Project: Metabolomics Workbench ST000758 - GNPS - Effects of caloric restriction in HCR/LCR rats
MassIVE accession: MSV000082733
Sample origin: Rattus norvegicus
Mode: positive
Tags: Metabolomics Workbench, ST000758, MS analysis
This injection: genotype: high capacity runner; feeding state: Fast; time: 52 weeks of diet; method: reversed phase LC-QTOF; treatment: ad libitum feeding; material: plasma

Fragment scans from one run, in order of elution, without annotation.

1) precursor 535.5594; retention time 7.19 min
252.2670; 9
253.2724; 9
264.2684; 92
265.2721; 100
282.2789; 14
283.2826; 13
505.5151; 8
517.5182; 27

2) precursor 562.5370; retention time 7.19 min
89.0649; 4
133.0841; 4
159.0807; 4
195.1230; 36
201.0923; 10
264.2742; 3
265.1859; 2
363.3189; 5
369.3508; 9
369.3665; 4
465.3758; 3
517.4625; 100
527.4442; 52
545.4561; 8
562.5394; 85

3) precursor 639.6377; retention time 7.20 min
88.1134; 45
264.2700; 11
279.1197; 2
369.3434; 2
370.3514; 3
509.1774; 3
509.2905; 3
510.1855; 10
510.2847; 5
516.5168; 7
534.5181; 22
552.5339; 14
565.2477; 3
565.3470; 2
566.2236; 2
566.2601; 7
566.3508; 2
574.5100; 3
620.2930; 2
622.3138; 49
622.4134; 14
639.6369; 100

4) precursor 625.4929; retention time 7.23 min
59.0637; 15
59.0687; 4
59.0739; 4
239.1263; 5
264.2714; 3
369.3512; 37
370.3593; 58
534.5268; 20
625.4949; 100

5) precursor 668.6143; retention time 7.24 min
283.2619; 17
311.2938; 14
369.3524; 9
423.3148; 1
571.4711; 2
633.4539; 1
668.6191; 100

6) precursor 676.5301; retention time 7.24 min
161.1299; 4
175.1498; 15
184.0708; 12
334.2373; 40
334.2660; 11
369.3546; 100
370.3654; 17
381.3220; 11
433.2798; 18
492.3466; 58
492.3621; 19
541.4225; 20
572.4921; 21
616.1951; 90
641.5375; 29

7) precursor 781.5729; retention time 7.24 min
184.0730; 6
227.1286; 1
230.2484; 1
369.3495; 3
370.3538; 3
433.2834; 1
478.3224; 2
492.3478; 11
507.3676; 2
508.3813; 2
576.5065; 4
579.5311; 4
646.4479; 3
652.3740; 1
654.2745; 2
722.5568; 2
746.5895; 7
762.6000; 13
763.6006; 2
764.5072; 3
764.6069; 1
781.5740; 100

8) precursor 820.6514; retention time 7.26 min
184.0737; 13
762.6002; 100

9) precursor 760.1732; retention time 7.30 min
125.0004; 3
184.0739; 100
185.0772; 4
369.3507; 5
391.2085; 5
579.5330; 5

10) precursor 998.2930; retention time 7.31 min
221.0875; 1
223.0640; 1
266.9994; 1
281.0514; 4
297.0840; 1
299.0623; 1
341.0190; 4
355.0714; 14
359.0282; 1
371.1016; 16
415.0401; 1
429.0890; 13
445.1195; 11
503.1088; 6
519.1380; 2
575.5030; 1
945.6902; 1
945.7330; 1
963.2469; 10
963.7041; 1
995.0923; 1
998.2878; 100

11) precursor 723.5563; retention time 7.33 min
579.5320; 2
580.5386; 26
581.5385; 20
582.5439; 100
723.5612; 78

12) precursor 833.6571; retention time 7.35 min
579.5349; 2
580.5376; 8
650.5804; 10
774.5749; 16
833.6489; 100

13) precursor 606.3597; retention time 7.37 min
214.1680; 6
215.1434; 13
216.1467; 11
223.0523; 30
224.0550; 16
241.0614; 9
243.1750; 7
244.1790; 6
271.2057; 32
272.2091; 43
279.1150; 97
280.1188; 75
297.1258; 15
298.1286; 12
335.1778; 61
336.1809; 100
343.0860; 11
344.0879; 9
493.1909; 7
494.1932; 20
550.2553; 44
604.3726; 15

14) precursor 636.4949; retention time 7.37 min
147.1172; 4
149.1335; 2
161.1336; 5
233.2247; 2
243.2167; 2
251.1288; 3
259.2452; 3
287.2791; 3
338.2775; 5
339.2851; 2
369.3522; 100
601.5112; 31
618.4792; 2
619.5125; 17
636.4931; 28

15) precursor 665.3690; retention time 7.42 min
159.0787; 10
215.0815; 4
215.1424; 14
241.0639; 5
259.0696; 7
279.1111; 4
297.1264; 8
297.1791; 4
301.1555; 5
315.1367; 6
361.0905; 10
370.3641; 4
371.3580; 4
384.3380; 4
417.1585; 20
485.2822; 4
511.2002; 16
541.3508; 5
567.2634; 100
623.3253; 57
663.3859; 5
665.3729; 61

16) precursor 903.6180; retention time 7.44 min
217.1597; 5
219.1738; 41
249.1830; 4
307.1154; 3
346.1765; 4
362.1732; 6
363.1771; 5
524.2736; 5
525.2855; 6
564.3428; 10
581.3483; 8
632.3340; 6
686.3791; 6
742.4402; 7
743.4488; 16
782.5023; 5
788.6200; 4
799.5104; 65
816.6401; 10
850.6986; 36
868.7116; 4
903.6224; 100

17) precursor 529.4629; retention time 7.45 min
147.1212; 3
161.0961; 8
167.0702; 1
179.0985; 1
203.0928; 1
203.1083; 9
217.1570; 5
219.1711; 4
221.1077; 3
231.1703; 2
235.1683; 9
259.1677; 3
277.2037; 2
369.3509; 19
369.3877; 2
370.3508; 10
371.3582; 1
473.4000; 5
487.4537; 4
512.3954; 3
512.4977; 1
529.4583; 100

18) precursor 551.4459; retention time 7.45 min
109.1087; 3
161.1340; 2
163.1521; 2
165.0925; 7
175.1473; 4
183.1017; 14
243.2156; 5
257.2240; 8
259.2406; 6
285.2816; 3
369.3512; 100
534.4250; 5
534.5115; 3
551.4414; 95

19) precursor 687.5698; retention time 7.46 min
59.0636; 2
97.1016; 2
149.1300; 3
161.1346; 3
177.1677; 2
219.2157; 2
245.2171; 2
303.2268; 2
317.2056; 6
318.2157; 3
319.2293; 4
365.3206; 3
367.3416; 5
369.3481; 15
369.3614; 7
370.3519; 23
371.3587; 8
383.3325; 30
384.3348; 25
385.3387; 18
669.5531; 9
687.5634; 100

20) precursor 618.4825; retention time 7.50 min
147.1170; 4
161.1342; 5
228.2790; 3
243.2091; 1
249.1061; 5
250.1091; 2
250.1459; 29
259.2475; 2
283.2649; 8
369.3532; 68
370.3432; 3
370.3581; 1
558.4531; 3
583.5038; 5
601.4841; 6
618.4890; 100

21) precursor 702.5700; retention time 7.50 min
287.2804; 4
317.2116; 6
333.2030; 6
334.2027; 4
355.0645; 3
367.3302; 3
368.3347; 2
369.3526; 39
370.3553; 18
371.1017; 4
383.3306; 100
384.3364; 7
523.4820; 5
667.1784; 2
667.5078; 2
684.5369; 4
684.5622; 2
685.5525; 34

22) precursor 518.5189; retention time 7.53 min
57.0727; 4
89.0598; 20
117.0559; 3
133.0921; 10
151.0969; 100
239.1456; 4
279.2662; 4
319.2846; 8
369.3528; 2
399.2685; 9
421.3380; 7
421.3568; 18
438.3805; 15

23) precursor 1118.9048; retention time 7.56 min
165.0894; 4
183.1017; 19
369.3528; 96
551.4460; 47
568.4702; 57
579.5223; 3
728.5579; 11
736.5865; 3
1118.9032; 100

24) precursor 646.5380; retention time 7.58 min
161.1318; 3
193.1251; 4
211.1349; 23
225.1430; 2
243.1569; 10
243.2119; 3
247.2438; 2
257.2269; 4
259.2420; 2
369.3506; 100
551.4383; 11
568.4650; 6
569.4576; 4
579.4786; 10
611.4880; 3
611.5082; 14
628.5074; 6
646.5399; 41

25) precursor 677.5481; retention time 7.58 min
135.1169; 2
147.1211; 2
161.1316; 4
175.1477; 2
233.2278; 2
243.2108; 2
257.2271; 2
259.2502; 3
287.2738; 2
291.1952; 3
309.2040; 9
309.2207; 3
365.3142; 2
367.3401; 3
369.3513; 59
383.3293; 49
397.3024; 4
615.4935; 1
659.5355; 5
659.5609; 3
675.3928; 2
677.5420; 100

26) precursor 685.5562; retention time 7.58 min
369.3526; 12
383.3309; 100
667.5381; 3
668.5398; 2
685.5537; 53

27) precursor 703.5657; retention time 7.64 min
161.1319; 2
184.0722; 5
189.1635; 2
259.2404; 2
299.2049; 3
317.2139; 8
335.2226; 8
369.3524; 55
370.3569; 6
371.3515; 2
383.1523; 1
383.3280; 6
384.3319; 6
385.3452; 6
439.2020; 3
495.2699; 10
551.3351; 7
607.3961; 5
667.5554; 2
685.5488; 11
686.5544; 4
703.5630; 100

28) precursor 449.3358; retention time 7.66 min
59.0627; 100
419.3111; 30
449.3423; 82

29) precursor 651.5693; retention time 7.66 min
59.0629; 100
88.1105; 5
259.2443; 23
283.1504; 50
363.1648; 16
370.3621; 42
383.3347; 61
591.4405; 14

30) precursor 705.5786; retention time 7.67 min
135.1167; 2
147.1170; 2
161.1341; 4
175.1503; 4
189.1607; 3
201.1627; 2
287.2772; 3
301.2255; 5
303.2277; 5
317.2185; 5
318.2183; 3
319.2241; 7
335.2108; 2
337.2412; 10
369.3508; 49
370.3537; 17
385.3340; 2
669.5421; 3
669.5646; 2
687.5729; 13
688.5625; 4
705.5849; 100

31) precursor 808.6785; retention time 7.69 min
88.1137; 24
184.0729; 21
227.1290; 16
369.3540; 18
397.3840; 6
449.2835; 12
491.3592; 10
491.3784; 15
509.3849; 97
517.3486; 8
531.4411; 5
577.5195; 10
603.5008; 7
603.5375; 64
625.5167; 28
713.5269; 14
749.5031; 43
749.6094; 24
773.6265; 100
790.6269; 10
791.5922; 15
791.6361; 14

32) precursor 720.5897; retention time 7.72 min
161.1328; 2
299.2005; 3
317.2109; 2
367.3364; 4
369.3520; 100
370.3577; 6
537.4285; 2
575.4930; 7
579.5372; 9
667.5435; 14
685.5524; 8
702.5605; 2
703.5620; 3
720.5828; 66

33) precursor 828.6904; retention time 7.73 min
184.0725; 21
264.2585; 4
282.2776; 4
369.3505; 10
370.3554; 3
630.6166; 7
648.6266; 42
661.5378; 3
664.5132; 6
666.6404; 100
733.5614; 2
768.5906; 2
769.5273; 5
793.6016; 4
793.6291; 5
810.6790; 5
811.6011; 3
820.7073; 2

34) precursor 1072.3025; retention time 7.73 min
281.0515; 4
341.0183; 3
355.0718; 12
369.3513; 3
370.3535; 2
371.1010; 13
415.0389; 2
429.0885; 9
445.1199; 11
503.1029; 7
519.1317; 2
609.3914; 2
663.4424; 3
664.4526; 9
665.4609; 4
680.4861; 1
681.4625; 3
681.5007; 2
1021.2484; 2
1037.2644; 9
1037.3146; 2
1072.3047; 100

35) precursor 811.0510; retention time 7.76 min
88.1147; 4
184.0726; 20
369.3496; 7
577.5192; 4
626.5856; 6
627.5893; 57
750.5778; 10
751.5764; 100
752.5945; 6
790.6382; 3

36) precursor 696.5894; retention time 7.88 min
161.1336; 1
247.2442; 1
277.2134; 2
295.2251; 1
311.2215; 1
311.2923; 3
367.3357; 9
369.3507; 22
370.3578; 2
371.3568; 1
383.3311; 5
397.2946; 7
423.3087; 12
540.4766; 3
577.5158; 21
581.5366; 3
643.5369; 1
643.5578; 1
661.5520; 4
678.5721; 2
679.5644; 5
696.5859; 100

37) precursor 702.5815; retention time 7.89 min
147.1159; 3
161.1315; 3
175.1475; 3
243.2136; 6
287.2773; 3
299.2062; 3
315.2018; 6
316.1978; 3
317.2104; 18
333.2025; 7
334.2068; 7
334.2436; 4
367.3298; 4
368.3427; 3
369.3517; 100
370.3559; 37
371.1148; 3
384.3357; 3
551.4861; 6
684.5408; 8
684.5678; 4
685.5540; 88

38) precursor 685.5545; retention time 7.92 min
135.1173; 3
147.1169; 3
161.1315; 4
203.1789; 2
217.1965; 2
233.2256; 2
257.2262; 2
259.2406; 3
273.2577; 3
287.2758; 2
299.2004; 3
317.2080; 25
369.3501; 100
411.3068; 2
550.6317; 3
552.5016; 6
685.5515; 100

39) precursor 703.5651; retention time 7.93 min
135.1177; 1
147.1165; 2
161.1326; 2
175.1475; 1
215.1770; 1
233.2274; 1
243.2124; 1
259.2404; 1
287.2737; 1
317.2103; 6
335.2203; 7
367.3373; 1
369.3509; 48
370.3578; 2
685.5527; 11
703.5628; 100

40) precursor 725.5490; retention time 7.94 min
147.1174; 1
161.1337; 2
244.2103; 1
247.2434; 1
302.2232; 2
303.2251; 2
319.2249; 1
321.2359; 2
339.1909; 3
357.2054; 6
367.3324; 1
369.3517; 21
370.1858; 1
370.3546; 53
371.3586; 46
372.3611; 18
539.4364; 3
540.4368; 1
670.5609; 1
672.5700; 10
690.5826; 10
725.5454; 100

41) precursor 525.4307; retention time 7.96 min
104.1056; 5
184.0694; 19
243.2155; 5
257.0308; 11
369.3511; 100
508.5173; 43

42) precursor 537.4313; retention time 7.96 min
151.0718; 3
175.1456; 3
229.1896; 3
281.0485; 12
282.0475; 9
305.0303; 7
369.3506; 100
463.4821; 11
504.1041; 10
520.5113; 2
537.4265; 28

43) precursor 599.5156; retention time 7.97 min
59.0634; 27
59.0841; 1
231.0986; 6
370.3510; 2
599.5129; 100

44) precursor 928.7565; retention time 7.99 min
277.2140; 6
351.2473; 3
597.4734; 3
599.5040; 10
611.4690; 18
613.4735; 3
615.4964; 18
868.6339; 2
875.7081; 18
893.7201; 100
911.7188; 4
928.7487; 75

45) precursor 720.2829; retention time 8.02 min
151.1122; 2
161.1329; 2
251.1640; 3
299.2007; 2
317.2105; 21
369.3520; 100
685.5527; 28
703.5643; 6

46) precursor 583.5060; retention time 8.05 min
135.1167; 2
137.1275; 2
147.1154; 3
149.1364; 3
161.1322; 4
161.1441; 3
175.1549; 2
189.1632; 3
203.1810; 3
219.1722; 5
243.2099; 4
259.2451; 4
310.3107; 2
369.3519; 100
370.3533; 10
370.3650; 4
523.4515; 9
566.4626; 2

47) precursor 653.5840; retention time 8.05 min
59.0632; 22
59.0721; 3
88.1097; 5
287.2671; 4
355.2801; 3
369.3458; 16
370.3499; 14
372.3611; 1
407.3116; 6
556.4469; 2
617.6201; 4
618.5464; 4
635.5178; 3
635.5969; 6
635.6227; 36
636.5152; 6
653.5746; 100

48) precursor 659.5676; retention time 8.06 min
59.0631; 9
118.0834; 1
291.1903; 1
312.0785; 2
367.3371; 1
369.3455; 3
369.3563; 6
370.3487; 4
383.3731; 3
594.3608; 3
624.5570; 2
642.5166; 2
642.5859; 5
659.5661; 100

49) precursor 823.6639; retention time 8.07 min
102.1290; 1
640.5974; 13
764.5899; 22
823.6630; 100

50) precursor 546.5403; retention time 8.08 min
59.0668; 2
81.0728; 1
89.0618; 10
133.0907; 2
143.0156; 2
151.0987; 62
161.1344; 2
333.2877; 4
333.3018; 1
347.3017; 4
347.3235; 4
427.3034; 16
427.3362; 5
490.3952; 7
529.3631; 18
546.5414; 100

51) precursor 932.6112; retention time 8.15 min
199.0784; 2
219.1742; 11
230.2477; 2
255.1380; 5
311.1983; 5
595.4737; 9
601.5288; 3
602.5175; 2
603.5257; 4
613.4770; 3
617.5220; 3
755.6295; 2
767.6214; 3
820.4857; 6
876.5495; 9
879.7428; 100
897.7454; 24
915.5316; 2
915.7203; 2
932.6103; 19

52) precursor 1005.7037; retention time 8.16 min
199.0752; 2
219.1740; 12
255.1376; 11
311.2004; 17
367.2636; 4
369.3570; 1
423.3260; 2
577.5157; 1
578.5184; 1
658.3839; 1
714.4512; 1
727.5662; 2
764.4199; 3
820.4907; 8
876.5490; 16
920.7379; 1
932.6133; 27
952.7328; 2
970.7604; 2
988.6757; 6
988.7438; 1
1005.6993; 100

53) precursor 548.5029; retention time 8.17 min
107.0502; 21
121.0654; 2
149.0599; 63
163.1117; 11
167.0703; 35
205.1218; 7
219.1745; 6
419.3512; 100
475.4131; 90
531.4758; 21
548.5015; 54

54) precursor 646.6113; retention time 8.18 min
262.2533; 20
264.2680; 19
280.2610; 3
282.2805; 3
598.5837; 3
610.5895; 10
628.6003; 100
646.6094; 30

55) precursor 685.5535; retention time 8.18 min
135.1158; 2
147.1159; 3
161.1308; 3
215.1759; 2
221.0829; 2
243.2099; 3
257.2256; 2
259.2433; 2
287.2726; 3
299.2009; 2
317.2101; 23
341.0197; 2
342.0179; 2
355.0750; 3
369.3517; 92
370.3520; 3
429.0948; 3
430.0890; 4
535.4050; 3
667.5438; 3
685.5526; 100

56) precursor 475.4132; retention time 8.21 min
57.0748; 3
99.1195; 3
107.0495; 77
121.0673; 8
149.0606; 100
149.0853; 2
163.1102; 26
167.0708; 35
205.1255; 13
419.3494; 99
475.4119; 53

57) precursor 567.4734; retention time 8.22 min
57.0823; 5
123.1166; 15
124.0446; 4
147.1187; 17
166.0548; 9
257.2258; 22
369.3532; 100
438.3497; 7
455.2957; 36
550.5178; 24
550.5558; 16
550.5774; 8

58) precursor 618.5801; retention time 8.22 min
88.0760; 21
88.1136; 100
228.2628; 13
369.3515; 68
369.3733; 7
370.3368; 7
370.3609; 34
383.3530; 8
600.5888; 19

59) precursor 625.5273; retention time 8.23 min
59.0628; 13
147.0708; 2
221.0793; 3
225.0403; 1
257.1168; 11
295.1053; 1
608.2188; 4
625.5271; 100

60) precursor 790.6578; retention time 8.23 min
88.1138; 3
155.1111; 1
184.0741; 5
263.2397; 1
369.3521; 1
490.3580; 1
491.3751; 14
493.3886; 16
517.3882; 8
519.4073; 1
575.5018; 4
601.5192; 11
603.5503; 1
629.5502; 1
755.6176; 1
773.6320; 4
790.6496; 100
